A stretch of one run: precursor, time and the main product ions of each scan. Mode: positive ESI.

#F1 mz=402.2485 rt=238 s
125.099; 36 / 127.076; 38 / 143.114; 100 / 192.991; 34 / 235.170; 35 / 243.118; 41 / 309.124; 52 / 347.216; 65 / 378.232; 33 / 385.188; 37 / 385.227; 40 / 387.202; 58 / 387.243; 38 / 400.276; 39

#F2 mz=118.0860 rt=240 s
117.072; 19 / 118.087; 100

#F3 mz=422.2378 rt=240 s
125.095; 58 / 126.101; 44 / 139.112; 46 / 158.043; 36 / 187.099; 41 / 199.095; 43 / 205.120; 36 / 217.105; 76 / 227.128; 100 / 332.303; 36 / 370.260; 35 / 387.197; 81 / 387.263; 43 / 388.207; 36

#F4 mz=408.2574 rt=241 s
111.080; 16 / 184.077; 14 / 217.146; 22 / 221.075; 14 / 234.138; 14 / 245.154; 15 / 253.174; 18 / 272.200; 14 / 284.149; 15 / 355.211; 18 / 356.216; 16 / 366.270; 14 / 373.220; 100 / 374.217; 18

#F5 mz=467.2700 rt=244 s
165.011; 36 / 171.103; 44 / 177.059; 35 / 179.072; 43 / 181.052; 40 / 189.125; 33 / 203.146; 31 / 223.051; 31 / 247.103; 33 / 277.124; 31 / 355.114; 33 / 432.226; 44 / 465.284; 66 / 467.270; 100

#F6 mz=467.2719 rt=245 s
122.040; 38 / 139.055; 31 / 159.115; 29 / 215.127; 34 / 217.076; 52 / 226.074; 32 / 273.133; 31 / 349.201; 33 / 373.196; 36 / 416.120; 30 / 431.256; 32 / 439.119; 32 / 465.255; 43 / 467.272; 100

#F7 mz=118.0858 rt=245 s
104.467; 18 / 118.086; 100

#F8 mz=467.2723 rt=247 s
157.991; 33 / 190.121; 45 / 205.120; 35 / 209.110; 34 / 256.122; 35 / 307.104; 39 / 371.214; 35 / 382.175; 41 / 405.236; 44 / 431.257; 38 / 446.279; 36 / 449.266; 56 / 465.246; 57 / 467.275; 100

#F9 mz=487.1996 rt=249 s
182.094; 20 / 191.071; 21 / 207.103; 20 / 227.161; 20 / 239.125; 18 / 251.246; 20 / 292.197; 20 / 325.142; 100 / 329.169; 19 / 331.185; 18 / 425.217; 21 / 445.289; 23 / 452.271; 24 / 453.314; 24

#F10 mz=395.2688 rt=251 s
74.913; 11 / 110.898; 9 / 118.088; 100 / 120.091; 11 / 140.946; 11 / 153.094; 12 / 154.097; 10 / 183.107; 9 / 217.156; 10 / 233.126; 9 / 247.109; 13 / 278.192; 11 / 379.238; 11 / 393.224; 10

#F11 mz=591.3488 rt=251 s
91.054; 13 / 133.089; 12 / 156.078; 10 / 179.089; 11 / 209.122; 15 / 233.133; 20 / 242.153; 10 / 278.190; 100 / 279.193; 65 / 293.064; 11 / 306.250; 11 / 351.210; 10 / 382.132; 9 / 479.162; 11

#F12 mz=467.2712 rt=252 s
89.060; 50 / 121.050; 57 / 139.053; 60 / 177.110; 55 / 184.079; 63 / 221.110; 47 / 233.118; 54 / 299.157; 49 / 413.226; 49 / 434.134; 46 / 447.258; 52 / 448.205; 48 / 465.248; 93 / 467.273; 100

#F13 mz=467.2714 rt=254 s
88.878; 30 / 177.147; 34 / 187.123; 32 / 196.116; 30 / 209.117; 30 / 235.082; 30 / 297.177; 36 / 308.914; 30 / 363.199; 46 / 431.256; 38 / 449.249; 56 / 449.286; 33 / 450.274; 29 / 467.271; 100

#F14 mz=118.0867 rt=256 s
107.516; 19 / 118.085; 100

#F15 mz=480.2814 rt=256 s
123.119; 68 / 163.076; 74 / 258.165; 71 / 351.229; 80 / 355.114; 74 / 364.184; 71 / 365.130; 77 / 399.227; 82 / 418.757; 67 / 428.054; 67 / 429.211; 62 / 436.997; 100 / 443.119; 63 / 465.301; 71

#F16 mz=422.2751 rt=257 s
107.087; 26 / 125.095; 39 / 143.104; 22 / 159.100; 18 / 171.104; 25 / 185.125; 18 / 189.113; 32 / 217.146; 53 / 245.142; 56 / 277.173; 20 / 369.228; 29 / 387.237; 100 / 388.242; 58 / 405.254; 35

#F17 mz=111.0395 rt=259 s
87.005; 95 / 99.015; 94 / 100.017; 100

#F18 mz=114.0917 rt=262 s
82.570; 10 / 114.092; 100

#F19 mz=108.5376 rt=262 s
87.003; 30 / 98.015; 12 / 98.513; 100 / 98.616; 7

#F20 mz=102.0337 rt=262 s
79.018; 100 / 79.074; 12 / 88.023; 90 / 97.027; 81

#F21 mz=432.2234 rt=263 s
127.074; 53 / 155.103; 40 / 156.083; 47 / 192.111; 44 / 226.086; 40 / 233.071; 44 / 235.132; 61 / 239.125; 46 / 241.053; 48 / 268.272; 46 / 295.150; 100 / 321.111; 44 / 380.214; 40 / 397.222; 60

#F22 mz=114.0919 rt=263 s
114.091; 100 / 114.405; 6

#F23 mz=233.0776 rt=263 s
77.987; 50 / 157.090; 15 / 191.139; 55 / 191.965; 41 / 192.147; 16 / 199.165; 51 / 205.125; 65 / 207.057; 53 / 215.159; 75 / 217.103; 60 / 217.140; 71 / 222.122; 100

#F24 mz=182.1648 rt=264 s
97.061; 66 / 97.970; 42 / 110.037; 75 / 111.120; 73 / 112.120; 59 / 138.128; 62 / 141.958; 70 / 157.986; 56 / 165.137; 62 / 166.147; 39 / 177.976; 58 / 182.162; 100

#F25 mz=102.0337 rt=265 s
84.959; 40 / 88.023; 100 / 88.328; 11 / 99.532; 45

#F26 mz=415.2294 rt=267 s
141.090; 65 / 153.099; 81 / 165.124; 68 / 171.108; 80 / 177.128; 71 / 181.127; 69 / 187.104; 79 / 189.106; 70 / 195.101; 73 / 223.164; 84 / 227.130; 100 / 256.150; 85 / 390.112; 66 / 399.249; 92

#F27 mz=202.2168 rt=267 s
84.940; 23 / 95.037; 11 / 95.083; 26 / 169.125; 21 / 178.959; 20 / 183.163; 5 / 184.155; 20 / 186.162; 12 / 188.098; 6 / 202.218; 100

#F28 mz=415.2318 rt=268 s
107.082; 33 / 125.096; 49 / 153.087; 34 / 157.030; 37 / 189.113; 35 / 227.131; 54 / 251.088; 31 / 295.213; 37 / 375.150; 33 / 379.246; 31 / 379.293; 45 / 397.160; 31 / 401.132; 32 / 415.237; 100

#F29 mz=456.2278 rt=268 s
193.079; 43 / 233.050; 23 / 237.857; 28 / 241.122; 26 / 302.775; 34 / 305.142; 26 / 313.956; 26 / 354.092; 28 / 355.773; 26 / 385.200; 27 / 395.253; 24 / 401.240; 30 / 439.281; 28 / 456.229; 100

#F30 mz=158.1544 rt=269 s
157.991; 9 / 158.111; 10 / 158.153; 100

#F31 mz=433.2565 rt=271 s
109.066; 47 / 205.117; 44 / 220.130; 53 / 227.127; 100 / 227.179; 47 / 245.132; 45 / 269.175; 57 / 341.032; 53 / 375.188; 47 / 376.090; 48 / 397.327; 71 / 416.250; 53 / 430.245; 45 / 431.242; 56

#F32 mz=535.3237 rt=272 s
243.970; 65 / 297.111; 60 / 315.108; 58 / 364.245; 64 / 394.184; 68 / 457.146; 87 / 469.180; 66 / 475.267; 66 / 481.293; 78 / 500.193; 69 / 502.267; 81 / 509.273; 65 / 519.335; 73 / 533.315; 100

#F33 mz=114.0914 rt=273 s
106.058; 21 / 114.090; 100

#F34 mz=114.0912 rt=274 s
93.935; 12 / 94.045; 31 / 96.080; 18 / 114.093; 100

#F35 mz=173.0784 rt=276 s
99.079; 32 / 114.091; 41 / 133.973; 35 / 135.962; 25 / 173.079; 100

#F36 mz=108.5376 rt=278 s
98.511; 100 / 100.610; 11

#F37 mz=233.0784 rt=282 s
108.920; 46 / 115.037; 47 / 122.124; 5 / 146.047; 34 / 150.938; 50 / 169.951; 27 / 171.892; 27 / 217.144; 41 / 233.079; 100

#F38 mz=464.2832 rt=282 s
121.100; 46 / 149.058; 71 / 157.065; 43 / 189.108; 83 / 193.097; 40 / 249.101; 47 / 259.152; 100 / 289.107; 46 / 325.268; 42 / 346.894; 43 / 411.249; 84 / 430.248; 51 / 448.256; 42 / 462.246; 49

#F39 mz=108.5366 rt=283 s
89.961; 46 / 98.015; 75 / 98.513; 100

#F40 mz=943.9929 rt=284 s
240.228; 63 / 262.210; 31 / 343.294; 40 / 358.121; 33 / 365.273; 41 / 504.024; 32 / 514.175; 36 / 531.305; 35 / 681.135; 31 / 683.279; 36 / 685.198; 30 / 844.292; 33 / 927.321; 32 / 943.980; 100

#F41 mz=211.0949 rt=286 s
95.052; 32 / 133.087; 46 / 149.036; 35 / 149.063; 33 / 175.094; 36 / 175.118; 36 / 177.102; 48 / 195.119; 50 / 200.125; 100 / 211.093; 32

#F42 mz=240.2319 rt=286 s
163.070; 23 / 165.083; 4 / 183.182; 21 / 192.936; 27 / 240.229; 100

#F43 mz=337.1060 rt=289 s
89.056; 48 / 89.938; 28 / 121.107; 48 / 190.097; 38 / 193.093; 32 / 224.136; 49 / 254.930; 37 / 295.097; 41 / 303.197; 38 / 312.991; 32 / 319.276; 32 / 335.180; 26 / 335.218; 62 / 337.108; 100

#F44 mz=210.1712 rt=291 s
100.099; 100 / 101.105; 28 / 105.033; 23 / 108.090; 17 / 110.094; 25 / 133.971; 22 / 139.067; 15 / 154.117; 18 / 182.094; 20 / 188.000; 32 / 194.150; 27 / 195.137; 26 / 195.220; 5

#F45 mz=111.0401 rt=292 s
74.982; 71 / 79.020; 75 / 87.003; 59 / 88.022; 73 / 96.008; 100

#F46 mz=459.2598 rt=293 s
127.074; 44 / 151.114; 49 / 156.075; 51 / 167.068; 45 / 175.089; 45 / 189.106; 56 / 227.128; 100 / 245.140; 47 / 259.172; 57 / 263.075; 48 / 271.149; 79 / 401.172; 45 / 404.108; 57 / 457.303; 48

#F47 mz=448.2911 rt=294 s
89.058; 50 / 133.065; 100 / 134.068; 54 / 163.074; 55 / 213.059; 49 / 215.147; 54 / 221.036; 65 / 227.130; 49 / 228.143; 74 / 239.196; 55 / 241.140; 51 / 297.135; 55 / 415.213; 50 / 429.180; 57

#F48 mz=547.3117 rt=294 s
123.086; 58 / 139.076; 61 / 167.107; 55 / 169.083; 53 / 179.104; 57 / 184.069; 56 / 227.127; 73 / 323.206; 67 / 379.204; 53 / 510.319; 54 / 512.307; 58 / 526.992; 65 / 529.295; 100 / 531.213; 55

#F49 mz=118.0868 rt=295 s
100.033; 35 / 102.035; 31 / 110.027; 22 / 118.088; 100

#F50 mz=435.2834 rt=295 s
97.112; 21 / 113.065; 22 / 125.094; 20 / 139.056; 24 / 371.240; 24 / 374.977; 20 / 377.230; 22 / 381.266; 24 / 389.312; 22 / 400.436; 20 / 409.750; 22 / 417.280; 21 / 433.223; 29 / 435.284; 100

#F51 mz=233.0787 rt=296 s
117.117; 4 / 134.010; 21 / 169.081; 35 / 185.084; 42 / 190.843; 33 / 193.010; 24 / 209.036; 29 / 209.096; 28 / 210.880; 31 / 228.965; 41 / 233.078; 100

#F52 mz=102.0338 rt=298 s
88.024; 100 / 97.028; 52 / 99.542; 11

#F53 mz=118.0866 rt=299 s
99.629; 26 / 100.029; 37 / 118.089; 100

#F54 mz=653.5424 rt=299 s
251.261; 48 / 263.078; 44 / 265.185; 39 / 279.155; 42 / 338.270; 100 / 339.217; 44 / 339.261; 41 / 354.159; 39 / 409.987; 55 / 410.132; 45 / 425.213; 39 / 455.129; 41 / 479.241; 54 / 541.220; 41

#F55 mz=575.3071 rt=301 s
119.089; 45 / 125.059; 45 / 125.095; 77 / 130.092; 40 / 213.111; 52 / 227.127; 100 / 245.138; 81 / 256.074; 49 / 332.691; 44 / 334.212; 40 / 370.189; 57 / 401.220; 41 / 401.295; 42 / 557.292; 52

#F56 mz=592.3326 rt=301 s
121.063; 33 / 153.095; 32 / 160.097; 33 / 199.095; 31 / 213.102; 34 / 227.131; 100 / 306.181; 33 / 351.187; 36 / 385.231; 31 / 387.203; 57 / 388.202; 38 / 439.273; 44 / 557.296; 44 / 573.302; 47

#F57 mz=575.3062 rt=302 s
183.112; 36 / 189.111; 35 / 205.148; 51 / 225.077; 37 / 227.132; 100 / 267.121; 41 / 269.188; 36 / 369.230; 41 / 373.243; 39 / 405.252; 37 / 417.285; 37 / 539.281; 47 / 557.303; 39 / 573.298; 42

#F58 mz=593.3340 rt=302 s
176.080; 34 / 213.111; 36 / 227.128; 100 / 251.142; 33 / 293.232; 39 / 399.237; 76 / 521.304; 34 / 539.259; 33 / 539.300; 43 / 540.355; 48 / 548.907; 32 / 557.291; 76 / 576.386; 33 / 593.342; 58

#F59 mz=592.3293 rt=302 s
125.094; 37 / 133.089; 39 / 151.101; 41 / 171.106; 51 / 223.244; 39 / 227.133; 75 / 245.134; 85 / 416.242; 41 / 417.448; 37 / 439.261; 100 / 539.285; 59 / 541.360; 41 / 548.958; 42 / 557.287; 45

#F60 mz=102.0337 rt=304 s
85.030; 26 / 88.023; 100 / 97.029; 39 / 98.897; 18

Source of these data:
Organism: Homo sapiens
Mass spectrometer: maXis
Material: skin swab, Foot
Clinical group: healthy
Method: C18 positive ESI, maXis Q-TOF
Time: week 5.5
Treatment: common beauty products applied
Title: BP-Microbiome Skin samples 12 volunteers
MassIVE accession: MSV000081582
